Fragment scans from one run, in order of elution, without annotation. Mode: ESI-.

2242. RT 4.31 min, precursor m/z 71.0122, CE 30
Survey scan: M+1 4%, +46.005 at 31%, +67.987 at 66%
+++ [> 30 %] at m/z 71.012.
+ [≤ 10 %] at m/z 52.550; 53.002; 59.875.

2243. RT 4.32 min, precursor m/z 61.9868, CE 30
+++ [> 30 %] at m/z 61.987.

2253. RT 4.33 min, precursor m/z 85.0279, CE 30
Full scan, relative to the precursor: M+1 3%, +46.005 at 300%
+++ [> 30 %] at m/z 55.017; 57.033; 85.028.

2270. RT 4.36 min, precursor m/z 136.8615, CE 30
+++ [> 30 %] at m/z 136.861.
+ [≤ 10 %] at m/z 77.949.

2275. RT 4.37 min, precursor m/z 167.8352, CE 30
+++ [> 30 %] at m/z 132.866.
++ [10–30 %] at m/z 167.835.

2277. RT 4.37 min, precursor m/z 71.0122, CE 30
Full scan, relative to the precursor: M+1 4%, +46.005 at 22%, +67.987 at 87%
+++ [> 30 %] at m/z 71.012.
+ [≤ 10 %] at m/z 67.000.

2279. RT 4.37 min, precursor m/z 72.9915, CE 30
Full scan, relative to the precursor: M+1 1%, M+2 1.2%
+++ [> 30 %] at m/z 72.991.
+ [≤ 10 %] at m/z 55.543; 66.555.

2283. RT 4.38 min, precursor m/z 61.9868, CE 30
+++ [> 30 %] at m/z 61.987.

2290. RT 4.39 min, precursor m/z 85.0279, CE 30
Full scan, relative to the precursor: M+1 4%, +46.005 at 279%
+++ [> 30 %] at m/z 55.017; 57.033.
++ [10–30 %] at m/z 52.081; 85.028.

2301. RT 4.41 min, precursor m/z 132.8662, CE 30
+++ [> 30 %] at m/z 132.866.
+ [≤ 10 %] at m/z 71.012; 115.002.

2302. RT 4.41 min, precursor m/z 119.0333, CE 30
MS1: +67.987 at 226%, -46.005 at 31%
+++ [> 30 %] at m/z 55.017; 71.012; 83.012.
++ [10–30 %] at m/z 59.033.

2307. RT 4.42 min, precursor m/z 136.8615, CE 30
+++ [> 30 %] at m/z 136.861.
+ [≤ 10 %] at m/z 62.937.

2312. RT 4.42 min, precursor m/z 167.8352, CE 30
+++ [> 30 %] at m/z 132.866.
++ [10–30 %] at m/z 167.835.

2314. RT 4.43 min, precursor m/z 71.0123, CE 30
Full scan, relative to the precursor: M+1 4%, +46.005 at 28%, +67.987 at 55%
+++ [> 30 %] at m/z 71.012.
++ [10–30 %] at m/z 53.002.
+ [≤ 10 %] at m/z 58.196.

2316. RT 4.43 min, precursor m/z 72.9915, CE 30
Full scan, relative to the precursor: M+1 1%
+++ [> 30 %] at m/z 72.991.
+ [≤ 10 %] at m/z 72.691.

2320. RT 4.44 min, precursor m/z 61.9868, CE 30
+++ [> 30 %] at m/z 61.987.

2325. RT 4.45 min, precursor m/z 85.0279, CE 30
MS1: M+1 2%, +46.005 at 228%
+++ [> 30 %] at m/z 55.018; 56.638; 62.830; 85.028.

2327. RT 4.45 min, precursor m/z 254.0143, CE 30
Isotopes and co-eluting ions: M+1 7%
+++ [> 30 %] at m/z 61.987.

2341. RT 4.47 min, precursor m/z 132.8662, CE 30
+++ [> 30 %] at m/z 132.866.
+ [≤ 10 %] at m/z 71.012; 90.871; 115.002.

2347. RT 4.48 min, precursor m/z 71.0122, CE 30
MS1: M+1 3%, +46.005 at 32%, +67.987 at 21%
+++ [> 30 %] at m/z 71.012.
+ [≤ 10 %] at m/z 53.002.

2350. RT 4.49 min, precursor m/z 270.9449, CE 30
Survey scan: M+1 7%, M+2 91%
+++ [> 30 %] at m/z 78.917.

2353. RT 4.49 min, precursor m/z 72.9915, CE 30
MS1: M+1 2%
+++ [> 30 %] at m/z 72.991.
+ [≤ 10 %] at m/z 55.593.

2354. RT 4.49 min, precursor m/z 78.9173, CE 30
+++ [> 30 %] at m/z 78.917.

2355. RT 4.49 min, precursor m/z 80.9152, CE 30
+++ [> 30 %] at m/z 80.915.

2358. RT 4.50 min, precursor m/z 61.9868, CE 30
+++ [> 30 %] at m/z 61.987.

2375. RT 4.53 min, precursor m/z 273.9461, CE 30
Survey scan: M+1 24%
+++ [> 30 %] at m/z 80.915.

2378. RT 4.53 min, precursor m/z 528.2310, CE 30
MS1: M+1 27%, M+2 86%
+++ [> 30 %] at m/z 78.917.

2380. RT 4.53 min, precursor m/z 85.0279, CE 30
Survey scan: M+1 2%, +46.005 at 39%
+++ [> 30 %] at m/z 55.018; 57.033.
++ [10–30 %] at m/z 70.900.

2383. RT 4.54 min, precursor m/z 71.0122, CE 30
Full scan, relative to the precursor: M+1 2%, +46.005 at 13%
+++ [> 30 %] at m/z 71.012.
++ [10–30 %] at m/z 53.002.
+ [≤ 10 %] at m/z 68.997.

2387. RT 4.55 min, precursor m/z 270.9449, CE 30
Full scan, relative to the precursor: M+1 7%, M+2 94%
+++ [> 30 %] at m/z 78.917.

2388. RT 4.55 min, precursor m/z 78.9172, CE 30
+++ [> 30 %] at m/z 78.917.

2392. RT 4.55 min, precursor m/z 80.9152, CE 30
+++ [> 30 %] at m/z 80.915.

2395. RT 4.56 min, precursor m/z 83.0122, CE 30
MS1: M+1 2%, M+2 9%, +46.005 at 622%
+++ [> 30 %] at m/z 55.017; 83.012.
+ [≤ 10 %] at m/z 50.473.

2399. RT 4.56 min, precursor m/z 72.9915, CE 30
+++ [> 30 %] at m/z 72.992.
++ [10–30 %] at m/z 58.036; 69.395; 70.922.
+ [≤ 10 %] at m/z 55.727; 57.251; 57.549; 59.036; 59.115; 60.092; 61.550; 62.195; 62.602; 63.020; 63.292; 63.437; 63.666; 64.025; 64.031; 64.276; 67.917.

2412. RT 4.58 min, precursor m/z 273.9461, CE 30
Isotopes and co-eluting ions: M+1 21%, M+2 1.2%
+++ [> 30 %] at m/z 80.915.

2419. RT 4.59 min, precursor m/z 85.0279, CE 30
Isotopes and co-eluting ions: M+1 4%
+++ [> 30 %] at m/z 55.017; 57.033.
++ [10–30 %] at m/z 85.028.

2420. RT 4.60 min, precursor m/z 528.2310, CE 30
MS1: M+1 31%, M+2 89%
+++ [> 30 %] at m/z 78.917.

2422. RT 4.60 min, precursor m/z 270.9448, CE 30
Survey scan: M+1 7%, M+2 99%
+++ [> 30 %] at m/z 78.917.

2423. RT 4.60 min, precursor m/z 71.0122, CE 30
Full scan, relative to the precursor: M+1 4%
+++ [> 30 %] at m/z 71.012.
++ [10–30 %] at m/z 53.002.
+ [≤ 10 %] at m/z 68.997.

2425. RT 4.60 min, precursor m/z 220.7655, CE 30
+++ [> 30 %] at m/z 220.765.
+ [≤ 10 %] at m/z 78.917.

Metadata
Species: Homo sapiens
Instrument: Thermo Q Exactive Plus Orbitrap
This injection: material: jejunum lumen supernatant; time: time point 5; method: HILIC, negative mode; factor: Time point 5
Dataset: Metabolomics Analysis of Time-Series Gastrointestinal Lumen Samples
